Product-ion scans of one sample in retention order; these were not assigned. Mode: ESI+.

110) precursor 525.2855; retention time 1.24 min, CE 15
#mass,I(rel)
68.8931,1
122.9864,1
128.0839,1
130.8227,1
202.8970,1
282.7411,1
314.2864,1
320.3847,1
325.1576,1
331.0600,1
339.8260,2
348.3656,1
348.6656,1
360.6919,1
367.1942,1
370.3501,1
382.8336,1
464.1540,2
477.3645,1
491.9471,1
495.1862,1
525.2862,100

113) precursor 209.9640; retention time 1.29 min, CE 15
#mass,I(rel)
72.9384,24
109.0507,23
127.0599,25
132.9017,100
134.9463,58
149.9074,24
150.9045,39
150.9154,39
151.9143,23
152.0628,27
153.0383,35
153.9128,36
188.8594,50
203.8253,31

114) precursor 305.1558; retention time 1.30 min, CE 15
#mass,I(rel)
87.9715,19
128.8946,19
129.8605,32
149.9100,25
151.9371,26
180.9223,29
185.9811,22
188.9057,16
198.9314,19
200.8854,26
200.9899,24
204.8325,25
204.8930,19
208.8799,16
209.8688,41
209.8756,100
210.8730,92
211.8923,18
222.8436,19
227.8835,53
278.9248,42
305.1540,79

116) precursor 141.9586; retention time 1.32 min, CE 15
#mass,I(rel)
64.9622,58
70.9325,66
74.9527,54
84.9598,100
85.0525,63
86.1176,57
90.0471,60
91.0555,100
102.9255,83
117.0573,57
117.9516,69
120.8461,51
122.9864,69
124.9958,60

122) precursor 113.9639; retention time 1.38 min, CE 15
#mass,I(rel)
72.9375,43
81.1163,78
81.9605,51
86.0025,78
95.8638,38
96.9616,64
99.0211,100
99.8514,95
105.8747,54
113.9622,65

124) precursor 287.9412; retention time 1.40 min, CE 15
#mass,I(rel)
73.9442,38
98.9774,33
113.9744,37
116.9521,32
130.9777,47
132.9041,63
133.9061,27
150.9148,100
156.8904,45
166.9286,27
167.9177,72
172.8596,30
180.9222,50
186.9002,35
203.9200,27
209.8674,26
209.8748,48
209.9619,48
210.8759,54
228.8882,42
230.8542,36
285.9879,30

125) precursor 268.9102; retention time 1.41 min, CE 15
#mass,I(rel)
112.9692,29
113.9751,48
132.9050,100
136.0640,37
149.9095,18
150.9157,70
156.8935,11
166.9294,12
167.9105,28
167.9186,17
168.9267,76
169.9241,12
173.9300,19
176.0584,12
176.9638,12
192.8694,53
192.8744,17
210.8800,70
211.8815,34
219.8517,12
228.8932,19
230.8927,17

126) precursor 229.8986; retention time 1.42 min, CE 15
#mass,I(rel)
72.9365,8
96.9600,6
126.9457,10
127.9553,6
128.9079,5
130.9088,4
132.9030,100
132.9075,16
132.9868,10
138.0897,7
148.9003,7
150.9136,54
151.9156,7
152.9169,5
168.9292,9
172.8597,5
172.8647,5
173.9325,26
180.9271,8
191.9384,25
192.9298,6
206.7930,11

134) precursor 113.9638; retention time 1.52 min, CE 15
#mass,I(rel)
50.9286,39
66.0101,37
72.9384,37
105.9139,82
113.9663,100

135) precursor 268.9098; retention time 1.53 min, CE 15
#mass,I(rel)
73.9446,15
130.9117,27
132.9045,100
133.9047,19
134.9717,19
149.9058,57
150.9142,77
151.9193,26
156.8879,13
160.0242,26
167.9161,70
169.9238,15
170.9257,33
191.9409,21
192.8677,24
192.8744,22
205.8367,17
208.8876,16
210.8795,87
210.8840,34
220.8574,19
228.8882,28

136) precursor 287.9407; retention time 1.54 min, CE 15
#mass,I(rel)
113.9743,44
132.9033,100
133.0278,18
150.9141,79
156.8853,22
168.9254,27
168.9850,27
173.0429,23
174.0333,18
184.9453,23
185.8828,21
190.8711,28
191.9407,23
200.2007,20
205.2191,18
209.8727,71
210.8835,46
211.8792,20
228.8965,40
231.8313,28
245.0912,29
273.1983,21

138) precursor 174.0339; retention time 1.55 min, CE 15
#mass,I(rel)
112.9704,100
113.9646,37
114.9846,80
130.0661,76
131.9294,49
133.9281,61
134.9437,44
140.9538,49
144.0782,44
145.0872,49
156.9635,41
158.0927,39

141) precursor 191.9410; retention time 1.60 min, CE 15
#mass,I(rel)
132.9029,71
132.9072,44
133.9079,50
134.8955,25
150.9088,18
150.9153,100
168.9236,23
170.9115,23

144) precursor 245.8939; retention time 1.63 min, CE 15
#mass,I(rel)
112.9687,34
127.9946,23
130.9097,35
132.9009,75
132.9077,94
144.9033,46
149.9060,78
167.9208,72
168.9239,28
185.0355,86
191.0795,26
198.9318,35
205.8363,31
208.8710,100
214.0062,45

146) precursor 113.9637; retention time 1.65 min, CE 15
#mass,I(rel)
51.2870,100
51.9490,34
57.7473,90
65.2927,48
67.6353,89
71.7413,58
84.9373,30
100.9033,41

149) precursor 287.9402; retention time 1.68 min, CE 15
#mass,I(rel)
83.9311,61
130.9777,27
132.9028,69
133.9099,38
141.9224,42
150.9125,65
151.1376,40
152.9140,57
168.9254,31
185.8846,32
199.9256,32
201.8503,39
204.8597,55
205.9434,29
209.8791,98
209.9709,36
210.8689,28
210.8756,100
210.8908,32
211.9617,37
227.8845,84
255.1835,30

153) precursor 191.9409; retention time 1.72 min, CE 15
#mass,I(rel)
70.9527,9
116.9288,9
116.9684,14
130.9060,8
132.9039,100
135.0420,13
150.9143,34
150.9938,10
152.9194,14
154.0769,20
156.0403,13
168.9221,28
168.9283,31

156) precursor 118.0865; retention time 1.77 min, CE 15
#mass,I(rel)
103.0546,100

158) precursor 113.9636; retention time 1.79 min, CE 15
#mass,I(rel)
93.9577,100
96.9344,20
100.1292,25
105.9481,27

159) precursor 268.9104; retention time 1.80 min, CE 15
#mass,I(rel)
72.9391,16
95.9677,9
132.9044,100
132.9683,9
133.9028,19
133.9066,15
149.9074,16
150.9152,31
166.9310,9
168.9254,13
191.9400,15
210.8785,21
210.8865,12
211.8764,12
211.8818,14
228.8894,35
230.8810,8
233.0718,11
240.1164,8
248.8817,9
264.2098,8
266.8169,11

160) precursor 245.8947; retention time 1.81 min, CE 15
#mass,I(rel)
55.9347,27
81.0566,46
81.9584,25
93.8746,40
99.0549,24
108.9127,44
132.9280,32
147.9154,46
148.9192,27
160.0491,39
164.9355,41
167.8704,27
173.9906,31
185.9275,32
191.9443,34
199.8668,27
239.8647,41
241.1321,100

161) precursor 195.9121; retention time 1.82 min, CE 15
#mass,I(rel)
72.9366,60
78.9863,100
136.9294,37
156.8880,53
170.2089,60
191.7743,51

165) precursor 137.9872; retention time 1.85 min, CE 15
#mass,I(rel)
84.9438,83
96.9612,87
97.0368,94
98.9583,45
98.9622,100
99.9662,49

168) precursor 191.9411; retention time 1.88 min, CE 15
#mass,I(rel)
93.0338,26
100.9574,35
104.0508,29
107.0481,75
116.9662,23
129.0715,35
132.9038,68
135.0454,100
136.0871,60
140.8928,24
150.9126,78

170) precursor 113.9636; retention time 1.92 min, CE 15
#mass,I(rel)
57.9775,52
61.0114,32
72.0872,100
72.0982,76
82.8918,48
85.0511,35
88.9376,38
111.1047,25

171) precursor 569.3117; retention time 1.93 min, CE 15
#mass,I(rel)
238.7820,1
569.3120,100

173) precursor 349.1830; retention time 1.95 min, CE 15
#mass,I(rel)
96.9592,3
97.9694,3
144.8663,3
149.9424,4
201.0933,3
204.8349,14
205.9696,4
210.8815,3
211.8735,3
224.8445,4
231.8012,3
233.8366,3
248.8234,3
258.0861,4
276.7720,4
305.1598,3
309.1393,3
309.8008,3
326.0420,3
334.8448,3
349.1809,100
349.1873,63

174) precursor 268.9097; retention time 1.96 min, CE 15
#mass,I(rel)
100.9554,41
115.9642,22
132.9045,100
133.9121,29
136.9331,19
148.9182,49
149.9064,57
150.9148,19
153.9103,58
160.8847,31
166.8833,56
168.9255,28
186.8830,39
198.9289,35
202.8535,19
205.9704,25
207.1007,24
209.9621,26
210.8836,31
228.9068,18
229.8873,18
250.1224,42

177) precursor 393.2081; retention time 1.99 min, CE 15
#mass,I(rel)
55.0321,3
132.9030,2
201.8312,2
215.8315,1
230.8351,1
230.8882,1
231.1242,1
231.8124,2
251.8549,3
252.8987,1
265.8243,1
266.8393,3
270.7980,2
274.3447,2
276.8411,2
311.1750,3
319.1639,2
360.9897,1
361.4264,2
362.9373,2
379.4340,2
393.2076,100

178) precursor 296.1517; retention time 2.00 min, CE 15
#mass,I(rel)
96.9961,36
121.9780,55
132.8995,31
135.9792,39
149.9084,31
150.9055,61
159.9329,31
167.9162,58
167.9210,64
183.0157,42
194.9905,31
198.8489,43
202.9819,37
205.9729,69
207.9748,51
209.8685,84
212.8687,100
216.9360,28
220.0742,73
225.0690,36
227.8858,34
253.1002,34

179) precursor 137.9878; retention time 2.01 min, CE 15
#mass,I(rel)
90.3600,100
96.9627,49
98.9599,43
118.9669,55

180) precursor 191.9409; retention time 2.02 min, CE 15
#mass,I(rel)
68.9342,11
71.9403,11
72.9365,11
107.0482,22
116.9617,18
132.9049,100
135.0391,11
135.0455,35
139.0103,14
150.9167,11
167.0831,10

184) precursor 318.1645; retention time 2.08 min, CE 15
#mass,I(rel)
112.8757,40
119.0484,59
133.9757,43
136.0797,36
144.0044,43
148.0853,57
150.9193,36
172.8365,55
186.9786,50
188.0105,48
188.0193,73
207.8776,43
209.8717,50
210.8813,41
215.8317,50
230.8817,48
233.8396,77
236.7337,100
236.8541,70
237.9611,36
250.0644,36
303.1418,100

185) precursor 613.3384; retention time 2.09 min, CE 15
#mass,I(rel)
88.1020,5
282.0011,4
327.8637,12
328.8765,9
334.7559,8
385.9036,12
437.2374,9
486.2413,5
495.7261,10
503.8293,4
516.1589,5
536.7037,4
559.3202,5
605.2956,8
613.3367,100

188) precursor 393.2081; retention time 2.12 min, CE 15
#mass,I(rel)
77.0202,1
104.1121,1
132.9759,1
154.9689,1
265.2913,1
286.7684,1
303.7444,1
309.1814,1
356.7391,1
378.6716,1
382.6902,1
393.2083,100

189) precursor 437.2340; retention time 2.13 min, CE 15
#mass,I(rel)
249.8390,1
267.8474,1
321.2661,1
332.9038,1
343.1921,1
343.3639,1
355.8315,1
393.2079,1
399.8046,1
403.7327,1
431.8743,1
432.3640,1
437.2336,100

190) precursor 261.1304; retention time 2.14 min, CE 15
#mass,I(rel)
88.9507,12
116.0649,14
132.9065,10
133.9143,30
134.9077,12
134.9134,12
151.0517,20
151.9240,100
152.0333,14
152.1043,12
158.1107,12
174.8625,13
177.9030,16
192.0111,15
192.8723,10
197.9497,11
202.8719,10
207.8739,12
209.8713,12
216.8863,21
221.8705,11
228.8437,26

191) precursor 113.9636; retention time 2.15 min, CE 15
#mass,I(rel)
80.4451,100
89.0345,79

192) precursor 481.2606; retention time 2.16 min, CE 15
#mass,I(rel)
197.1034,1
241.8498,1
266.8014,1
312.0084,1
389.3655,1
391.9828,1
423.8465,1
425.1238,1
425.1343,1
481.2596,100

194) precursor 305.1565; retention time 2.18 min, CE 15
#mass,I(rel)
99.0650,1
119.1104,1
133.0338,1
161.8881,1
200.8376,1
207.8784,3
209.8726,6
210.8732,1
211.8394,1
227.8850,3
231.9848,1
242.0247,1
245.8084,1
245.8935,1
245.8986,1
246.0175,1
250.8987,1
276.9650,1
281.9413,1
291.1492,1
305.1563,100

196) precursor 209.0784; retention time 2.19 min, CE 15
#mass,I(rel)
84.9591,8
96.9627,6
102.9542,6
105.0585,10
108.0294,6
117.9421,17
120.9557,6
121.0083,14
122.9671,15
132.9041,83
149.9080,100
150.9153,29
151.9265,12
166.0954,7
167.9153,67
168.9135,7
168.9254,7
169.9083,7
169.9211,11
175.8818,8
190.9273,10
190.9346,14

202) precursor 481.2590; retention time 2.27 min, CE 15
#mass,I(rel)
481.2314,1
481.2593,100

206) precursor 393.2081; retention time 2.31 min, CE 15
#mass,I(rel)
60.9438,1
74.9062,1
125.9171,2
159.0760,2
171.9191,1
197.1076,2
198.9935,2
221.8818,2
229.1913,1
232.9744,1
279.2461,1
283.0941,1
293.7018,1
316.0001,2
318.0522,2
326.7280,2
334.0338,2
346.4126,2
361.0602,1
362.3617,1
364.7538,1
393.2083,100

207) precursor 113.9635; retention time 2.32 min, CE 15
#mass,I(rel)
103.8226,100
106.4205,63

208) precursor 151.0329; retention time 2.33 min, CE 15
#mass,I(rel)
72.9369,90
80.0481,100
113.9616,73
124.0212,55
126.0163,97

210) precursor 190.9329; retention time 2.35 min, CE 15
#mass,I(rel)
107.0479,100
132.9027,23
135.0454,51
150.9125,24
168.9226,14
168.9282,66
172.8624,19

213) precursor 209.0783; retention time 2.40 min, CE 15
#mass,I(rel)
77.8879,5
104.9582,9
122.9549,14
122.9728,5
128.1087,15
132.9022,84
133.8768,7
138.9654,6
140.9595,6
142.9917,6
148.1120,5
148.9489,6
149.9071,100
150.0493,7
150.9151,36
167.9135,16
167.9180,12
168.9167,5
178.9917,6
184.0195,13
190.9346,7
191.0732,7

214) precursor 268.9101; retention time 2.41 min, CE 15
#mass,I(rel)
121.9803,38
127.9769,25
132.9052,37
139.8656,79
140.9604,40
142.0901,25
145.9099,35
150.9159,29
152.1422,45
155.0031,26
157.9622,25
161.0960,37
180.0210,45
184.9454,35
187.0024,63
191.8569,49
193.9335,52
199.9534,55
207.8486,37
210.8803,32
226.9248,77
232.2702,100

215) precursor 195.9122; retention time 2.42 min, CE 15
#mass,I(rel)
112.9227,53
113.9628,81
117.9341,100
122.9495,42
134.8974,42
135.9669,63
137.0568,42
140.8981,71
156.9633,37

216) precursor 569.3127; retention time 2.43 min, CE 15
#mass,I(rel)
91.9841,2
305.8240,1
315.1782,1
338.7794,1
360.7766,1
373.1882,1
387.0756,1
413.9995,1
420.2994,1
432.3793,1
434.2356,1
434.9630,1
463.3542,1
472.6967,1
484.0301,1
528.4574,1
530.6249,1
532.1847,1
536.7223,1
552.4764,1
564.2072,1
569.3123,100

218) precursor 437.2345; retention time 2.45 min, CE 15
#mass,I(rel)
437.2342,100

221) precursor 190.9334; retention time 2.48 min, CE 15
#mass,I(rel)
103.0515,42
106.0646,38
107.0487,100
108.0891,37
130.9098,26
132.9068,26
135.0458,63
149.9101,51
150.9153,46

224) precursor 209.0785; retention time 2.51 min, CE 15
#mass,I(rel)
72.0750,17
72.9356,18
77.0668,12
78.9852,18
84.9576,18
87.9769,31
91.0886,16
99.8852,12
110.0644,13
132.9032,70
138.9631,24
145.1083,12
149.9055,60
149.9104,25
150.9072,41
150.9147,14
167.9160,100
168.9224,21
186.9630,39
191.9325,12
197.0804,18
205.7852,17

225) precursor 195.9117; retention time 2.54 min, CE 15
#mass,I(rel)
72.9370,59
96.9627,47
107.0496,79
108.9595,41
113.9619,44
115.0530,100
116.9757,94
117.9369,97
120.9562,79
122.9525,67
138.9660,59
153.9482,68
156.0832,44
182.0972,82

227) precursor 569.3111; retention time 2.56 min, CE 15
#mass,I(rel)
175.0353,1
241.8550,1
253.0409,2
263.8444,1
335.7587,1
373.6836,1
397.9041,1
410.0837,1
417.7059,2
425.6797,1
444.8242,1
457.9365,1
472.2122,3
477.6802,1
505.6996,1
508.7595,1
511.1776,1
513.4880,1
534.8422,1
564.0110,1
564.1582,1
569.3110,100

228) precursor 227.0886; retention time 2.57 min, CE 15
#mass,I(rel)
101.9416,34
113.9776,19
130.9272,36
132.9042,100
134.8985,33
134.9028,25
146.9718,16
148.9191,43
149.9075,64
149.9192,36
150.9070,61
156.1716,24
167.9157,50
168.9255,19
170.0894,18
208.9407,25
208.9469,48
210.0944,19

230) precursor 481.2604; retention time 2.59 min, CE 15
#mass,I(rel)
481.2596,100

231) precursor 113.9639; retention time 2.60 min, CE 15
#mass,I(rel)
71.8245,91
103.2798,100

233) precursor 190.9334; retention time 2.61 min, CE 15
#mass,I(rel)
107.0482,37
111.9699,49
115.0531,59
132.9057,31
134.9039,84
152.0619,100
153.0334,31

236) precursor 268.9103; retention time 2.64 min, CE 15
#mass,I(rel)
95.9699,25
100.9667,17
114.0819,31
131.0849,23
132.9044,30
140.9161,19
141.9403,17
156.8844,17
168.9283,25
174.9171,100
183.1309,21
200.0123,68
200.7726,16
210.8835,53
223.1359,34
223.2407,24
228.7816,17
228.7995,17
238.7881,83
249.9046,36
255.2259,19
258.0090,24

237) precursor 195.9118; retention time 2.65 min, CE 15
#mass,I(rel)
70.9421,59
72.9366,45
109.8775,48
116.9625,100
120.9533,97
154.9043,51
156.0377,88

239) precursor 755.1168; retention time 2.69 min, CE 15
#mass,I(rel)
90.9773,37
129.1011,33
159.0937,40
195.0789,49
197.1647,39
221.0768,42
267.0676,26
270.9310,96
414.1627,32
502.3245,32
522.9143,39
529.2447,39
562.7849,40
575.6389,42
586.5241,39
608.2281,35
624.3295,100
633.9171,32
704.1529,84
716.4854,35
720.5996,65
752.0965,72

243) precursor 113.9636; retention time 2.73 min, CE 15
#mass,I(rel)
86.8967,100

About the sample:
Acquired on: Waters SYNAPT G2-S
